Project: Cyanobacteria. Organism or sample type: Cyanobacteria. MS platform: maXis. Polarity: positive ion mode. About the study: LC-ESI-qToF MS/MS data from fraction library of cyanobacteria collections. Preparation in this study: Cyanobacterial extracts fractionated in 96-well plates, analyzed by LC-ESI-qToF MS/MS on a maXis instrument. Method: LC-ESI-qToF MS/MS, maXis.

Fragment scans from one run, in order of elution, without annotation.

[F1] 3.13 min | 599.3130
* (142.0835 5)
* (148.0327 7)
* (164.9877 6)
* (182.9641 7)
* (190.0965 5)
* (222.0933 5)
* (254.8972 4)
* (266.1205 5)
* (267.1182 6)
* (268.1210 5)
* (270.1421 5)
* (283.1408 6)
* (289.1435 5)
* (294.1569 6)
* (294.9767 8)
* (312.1564 6)
* (327.2449 7)
* (331.1485 6)
* (343.1861 7)
* (349.2186 5)
* (369.2358 5)
* (371.9587 6)
* (387.1786 5)
* (396.2265 16)
* (397.2273 5)
* (399.6726 5)
* (408.7517 6)
* (421.0594 6)
* (421.1697 6)
* (449.2546 6)
* (454.2420 5)
* (460.7424 5)
* (528.2635 6)
* (541.1542 5)
* (595.3096 5)
* (599.3176 100)

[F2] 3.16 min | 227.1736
* (98.1056 45)
* (98.9610 49)
* (110.9788 49)
* (114.0887 38)
* (121.1001 38)
* (123.0815 47)
* (128.9572 48)
* (128.9956 41)
* (135.0393 42)
* (137.1335 49)
* (143.9925 42)
* (144.9925 100)
* (148.9908 42)
* (152.0601 45)
* (152.1141 45)
* (157.0930 50)
* (163.1141 49)
* (164.0305 45)
* (173.0708 49)
* (177.1662 52)
* (178.9349 50)
* (180.9774 40)
* (189.0825 57)
* (189.1647 52)
* (191.9532 46)
* (196.9068 47)
* (206.1109 41)
* (207.0578 42)
* (209.0645 54)
* (209.1624 47)
* (211.1419 53)
* (212.1695 47)
* (217.1060 39)
* (221.9895 57)
* (225.0722 39)
* (225.1469 39)

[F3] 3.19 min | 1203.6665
* (410.2403 1)
* (599.3317 2)
* (613.3355 100)
* (614.3377 49)
* (615.3389 11)
* (616.3416 4)
* (1203.6693 1)

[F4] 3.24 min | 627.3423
* (139.9093 6)
* (199.0239 7)
* (213.1012 5)
* (225.0843 6)
* (226.0791 5)
* (232.1408 5)
* (237.0824 5)
* (241.0936 8)
* (244.1373 7)
* (252.0581 5)
* (253.0766 5)
* (254.0686 6)
* (256.9987 5)
* (267.1248 6)
* (268.1765 5)
* (269.2760 5)
* (289.1165 5)
* (297.1575 6)
* (354.2254 5)
* (357.1262 5)
* (378.2431 5)
* (396.2593 5)
* (397.2694 5)
* (424.2545 20)
* (425.2560 8)
* (469.2176 5)
* (485.9767 6)
* (501.2092 5)
* (528.2411 15)
* (529.2358 6)
* (532.2752 11)
* (569.2772 8)
* (590.2605 5)
* (609.4166 6)
* (610.1342 7)
* (627.3517 100)

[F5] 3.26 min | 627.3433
* (100.1047 6)
* (181.1301 6)
* (189.0497 5)
* (191.1076 6)
* (201.0676 6)
* (244.1333 5)
* (261.1247 6)
* (261.1600 5)
* (268.1275 17)
* (291.1234 6)
* (297.1506 5)
* (300.8854 6)
* (311.1771 5)
* (325.1570 10)
* (341.2017 7)
* (343.1309 5)
* (356.1247 9)
* (358.2020 6)
* (362.9184 5)
* (366.1979 5)
* (383.0229 6)
* (387.2116 13)
* (390.0388 6)
* (396.2676 5)
* (403.2497 6)
* (424.2577 24)
* (424.3863 5)
* (425.2584 16)
* (437.0585 6)
* (479.2389 7)
* (489.1621 5)
* (503.6807 6)
* (529.2505 5)
* (569.2777 6)
* (625.2950 6)
* (627.3488 100)

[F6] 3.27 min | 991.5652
* (158.9670 2)
* (181.1354 2)
* (193.0855 2)
* (243.0927 2)
* (245.1419 2)
* (337.2465 2)
* (356.1257 3)
* (424.2590 3)
* (426.8992 2)
* (471.2123 2)
* (479.7844 2)
* (528.2316 2)
* (529.2521 2)
* (598.8939 2)
* (627.3506 100)
* (627.4446 4)
* (627.9077 2)
* (628.3533 44)
* (629.3561 12)
* (629.4949 1)
* (630.3522 2)
* (652.9622 3)
* (727.2744 2)
* (736.0485 2)
* (737.5180 2)
* (744.8491 2)
* (764.8127 2)
* (790.2686 2)
* (846.5312 3)
* (914.0491 2)
* (988.5391 2)

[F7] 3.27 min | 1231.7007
* (189.0853 6)
* (191.8374 7)
* (238.1469 7)
* (262.1194 6)
* (326.0651 5)
* (407.0796 5)
* (425.2613 9)
* (439.2540 6)
* (491.9354 6)
* (508.6689 7)
* (520.2432 7)
* (627.3514 100)
* (627.4143 13)
* (628.3544 80)
* (629.3537 16)
* (630.3717 5)
* (635.2482 6)
* (939.7098 6)
* (947.0699 5)
* (973.1929 6)
* (983.0580 6)
* (1003.7343 5)
* (1052.0347 7)
* (1157.1259 6)
* (1163.0642 5)
* (1189.8992 7)
* (1229.0028 5)
* (1230.0068 6)
* (1231.6897 7)

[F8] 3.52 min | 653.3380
* (131.0443 4)
* (140.0529 4)
* (143.1174 4)
* (155.1137 4)
* (168.1387 16)
* (196.1334 19)
* (197.1299 4)
* (205.1068 4)
* (216.0984 4)
* (226.9543 4)
* (245.1357 3)
* (287.1557 5)
* (290.7568 3)
* (297.1617 4)
* (298.9656 4)
* (312.1187 4)
* (333.1240 4)
* (334.1441 6)
* (343.1457 4)
* (358.2209 4)
* (363.6544 5)
* (374.2012 4)
* (419.2237 4)
* (453.3136 4)
* (465.1232 4)
* (474.8919 4)
* (481.7388 4)
* (521.8380 4)
* (548.8037 4)
* (559.3301 4)
* (560.3111 100)
* (561.1140 4)
* (561.3130 40)
* (561.7083 4)
* (562.3111 11)
* (573.0385 3)

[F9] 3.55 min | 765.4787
* (96.0407 10)
* (158.9745 9)
* (191.1049 9)
* (220.9380 7)
* (273.0185 8)
* (287.1199 8)
* (314.1473 7)
* (317.3231 10)
* (321.2242 7)
* (325.0560 7)
* (333.2089 8)
* (370.1351 10)
* (379.2539 8)
* (383.9661 8)
* (391.1559 8)
* (401.1806 7)
* (425.2928 8)
* (426.1758 10)
* (441.9779 9)
* (474.3195 7)
* (477.8500 9)
* (486.3759 7)
* (488.8370 8)
* (498.9050 8)
* (500.3094 7)
* (504.2928 8)
* (529.9529 9)
* (532.7790 7)
* (578.7842 7)
* (604.2684 7)
* (690.5427 8)
* (705.1483 9)
* (723.3498 8)
* (761.0580 10)
* (762.3654 7)
* (765.4858 100)

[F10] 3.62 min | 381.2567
* (134.0926 6)
* (167.9949 6)
* (173.0602 7)
* (175.1111 7)
* (206.1081 7)
* (225.1558 9)
* (226.1753 7)
* (231.1168 7)
* (235.1677 6)
* (239.1245 6)
* (247.1621 7)
* (261.9550 7)
* (262.8771 9)
* (264.0789 6)
* (265.1181 7)
* (270.1943 7)
* (273.1270 8)
* (294.1090 7)
* (294.2012 8)
* (309.1090 8)
* (315.1958 7)
* (316.0798 8)
* (317.0571 6)
* (324.0949 6)
* (324.2311 7)
* (330.9674 6)
* (332.2294 6)
* (333.2088 6)
* (339.9051 7)
* (341.2126 6)
* (360.2539 6)
* (362.2399 7)
* (362.8462 6)
* (379.2466 34)
* (379.3004 7)
* (381.2582 100)

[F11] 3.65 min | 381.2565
* (127.0477 3)
* (161.0894 3)
* (176.8960 4)
* (183.1040 5)
* (188.1121 3)
* (193.1268 3)
* (203.0620 3)
* (209.1104 3)
* (220.9349 6)
* (233.1697 3)
* (253.0795 4)
* (269.9129 3)
* (271.0586 3)
* (273.1631 3)
* (275.1007 3)
* (275.1601 3)
* (297.1820 4)
* (302.1882 3)
* (306.1680 3)
* (306.8281 3)
* (310.9385 3)
* (316.1433 4)
* (317.2165 3)
* (319.1193 4)
* (320.8460 4)
* (321.1991 4)
* (323.0387 3)
* (340.2390 3)
* (353.6621 3)
* (358.1301 4)
* (378.2350 3)
* (379.1927 4)
* (379.2398 12)
* (381.2617 100)

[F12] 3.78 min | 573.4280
* (95.0854 17)
* (107.0843 6)
* (109.1018 7)
* (111.0438 6)
* (113.0578 7)
* (123.0793 7)
* (135.0828 13)
* (139.0794 8)
* (153.0852 8)
* (163.1115 7)
* (163.1445 8)
* (167.1070 10)
* (169.0128 6)
* (170.0104 7)
* (173.1362 6)
* (181.1244 14)
* (185.1539 7)
* (191.1803 10)
* (215.1765 14)
* (223.2059 11)
* (224.2101 6)
* (233.1894 29)
* (251.1999 56)
* (252.2047 6)
* (269.2097 100)
* (270.2155 22)
* (287.2223 39)
* (288.2207 6)
* (289.1739 17)
* (289.2213 6)
* (290.2141 8)
* (292.0918 7)
* (292.9565 7)
* (306.2010 7)
* (532.3011 6)
* (571.3176 9)
